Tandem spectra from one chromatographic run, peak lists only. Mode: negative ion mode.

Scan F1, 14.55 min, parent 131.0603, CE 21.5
85.064 ... 12 | 87.044 ... 24 | 109.114 ... 3 | 113.023 ... 4 | 113.925 ... 11 | 131.060 ... 100

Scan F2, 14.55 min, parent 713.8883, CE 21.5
255.233 ... 31 | 279.233 ... 100 | 452.279 ... 7

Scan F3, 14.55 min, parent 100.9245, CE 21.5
52.981 ... 5 | 100.925 ... 100

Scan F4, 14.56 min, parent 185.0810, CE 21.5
69.919 ... 10 | 123.080 ... 14 | 125.096 ... 40 | 140.898 ... 50 | 141.091 ... 100 | 152.843 ... 11 | 156.894 ... 67 | 185.081 ... 86

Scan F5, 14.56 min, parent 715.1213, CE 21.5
140.011 ... 2 | 255.233 ... 30 | 256.236 ... 4 | 279.233 ... 100 | 280.236 ... 15 | 452.278 ... 6

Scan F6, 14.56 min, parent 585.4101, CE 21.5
65.047 ... 5 | 74.924 ... 2 | 103.879 ... 2 | 162.025 ... 5 | 163.033 ... 47 | 181.033 ... 2 | 245.075 ... 17 | 247.947 ... 2 | 423.883 ... 2 | 504.842 ... 2 | 554.059 ... 2 | 557.416 ... 8 | 567.400 ... 8 | 585.410 ... 100

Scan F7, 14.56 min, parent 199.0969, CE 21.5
65.972 ... 13 | 73.899 ... 11 | 110.942 ... 30 | 137.096 ... 15 | 155.069 ... 19 | 155.107 ... 100 | 156.893 ... 24 | 199.097 ... 77

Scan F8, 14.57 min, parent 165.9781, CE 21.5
57.974 ... 1 | 134.006 ... 1 | 165.978 ... 100

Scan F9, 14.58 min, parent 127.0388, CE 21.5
57.020 ... 57 | 83.049 ... 100 | 100.128 ... 47 | 122.085 ... 55 | 127.038 ... 84

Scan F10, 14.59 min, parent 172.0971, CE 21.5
59.012 ... 9 | 79.008 ... 7 | 80.878 ... 7 | 104.102 ... 7 | 111.080 ... 100 | 128.107 ... 8 | 166.837 ... 7 | 172.097 ... 93

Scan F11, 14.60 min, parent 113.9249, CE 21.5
68.994 ... 87 | 69.998 ... 73 | 80.983 ... 5 | 97.930 ... 11 | 113.925 ... 100

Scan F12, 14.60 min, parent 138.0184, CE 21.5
93.925 ... 5 | 108.020 ... 10 | 111.007 ... 6 | 138.018 ... 100

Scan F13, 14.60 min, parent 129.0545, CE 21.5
85.028 ... 100 | 101.023 ... 44 | 129.054 ... 30

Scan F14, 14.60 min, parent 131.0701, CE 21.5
85.065 ... 29 | 87.044 ... 100 | 99.925 ... 18 | 113.024 ... 15 | 113.925 ... 66 | 131.070 ... 54

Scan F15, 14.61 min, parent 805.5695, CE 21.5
163.032 ... 100

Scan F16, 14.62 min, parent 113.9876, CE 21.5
68.994 ... 100 | 69.998 ... 92 | 70.927 ... 14 | 70.931 ... 21 | 97.930 ... 17 | 113.987 ... 10

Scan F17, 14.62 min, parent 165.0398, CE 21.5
57.974 ... 10 | 69.910 ... 85 | 75.077 ... 6 | 108.910 ... 8 | 121.028 ... 24 | 121.064 ... 9 | 134.006 ... 14 | 149.009 ... 100 | 150.008 ... 7 | 165.040 ... 70

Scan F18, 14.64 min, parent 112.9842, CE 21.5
68.994 ... 100 | 112.984 ... 10

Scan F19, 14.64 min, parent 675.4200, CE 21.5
163.033 ... 100 | 409.159 ... 4 | 675.420 ... 23

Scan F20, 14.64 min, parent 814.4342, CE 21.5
82.951 ... 2 | 96.958 ... 2 | 141.959 ... 5 | 196.895 ... 4 | 279.233 ... 3 | 391.225 ... 4 | 398.820 ... 2 | 754.389 ... 29 | 771.394 ... 4 | 796.422 ... 13 | 814.433 ... 100

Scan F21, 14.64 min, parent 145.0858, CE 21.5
68.894 ... 2 | 83.049 ... 21 | 99.080 ... 8 | 99.924 ... 5 | 100.932 ... 36 | 101.059 ... 23 | 101.932 ... 5 | 115.919 ... 100 | 116.919 ... 8 | 116.926 ... 4 | 127.038 ... 2 | 145.086 ... 14

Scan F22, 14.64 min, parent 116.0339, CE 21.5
73.028 ... 8 | 98.023 ... 6 | 99.924 ... 100

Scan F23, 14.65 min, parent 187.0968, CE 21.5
59.012 ... 1 | 82.078 ... 1 | 125.096 ... 44 | 126.099 ... 2 | 142.897 ... 2 | 143.070 ... 1 | 143.106 ... 1 | 143.898 ... 4 | 158.892 ... 3 | 159.893 ... 5 | 169.050 ... 1 | 169.086 ... 3 | 187.097 ... 100

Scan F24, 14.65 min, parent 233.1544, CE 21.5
83.049 ... 1 | 97.064 ... 1 | 145.016 ... 1 | 159.065 ... 1 | 233.154 ... 100

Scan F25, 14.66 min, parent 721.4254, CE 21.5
84.104 ... 5 | 126.914 ... 5 | 152.827 ... 6 | 152.994 ... 6 | 163.033 ... 68 | 166.207 ... 5 | 255.206 ... 10 | 255.233 ... 100 | 350.988 ... 5 | 391.227 ... 13 | 512.336 ... 7 | 675.423 ... 71

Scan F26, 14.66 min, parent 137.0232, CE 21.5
64.941 ... 10 | 93.033 ... 100 | 94.029 ... 11 | 108.020 ... 12 | 137.023 ... 93

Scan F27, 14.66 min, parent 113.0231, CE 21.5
68.994 ... 100

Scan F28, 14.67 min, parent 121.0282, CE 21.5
50.669 ... 3 | 63.331 ... 3 | 71.197 ... 14 | 79.012 ... 4 | 94.028 ... 9 | 112.341 ... 3 | 121.028 ... 100

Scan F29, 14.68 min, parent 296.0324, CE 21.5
295.228 ... 20 | 296.032 ... 100 | 296.187 ... 6 | 296.230 ... 15

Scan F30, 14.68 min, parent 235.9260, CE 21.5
91.930 ... 21 | 174.009 ... 24 | 176.024 ... 72 | 178.041 ... 100 | 190.927 ... 22

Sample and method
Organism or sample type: Solanum lycopersicum
Acquired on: Thermo Q Exactive Plus Orbitrap
Material: roots
Strain: Moneymaker
Treatment: control (no waterlogging)
Method: C30 reversed phase, negative mode
Extract: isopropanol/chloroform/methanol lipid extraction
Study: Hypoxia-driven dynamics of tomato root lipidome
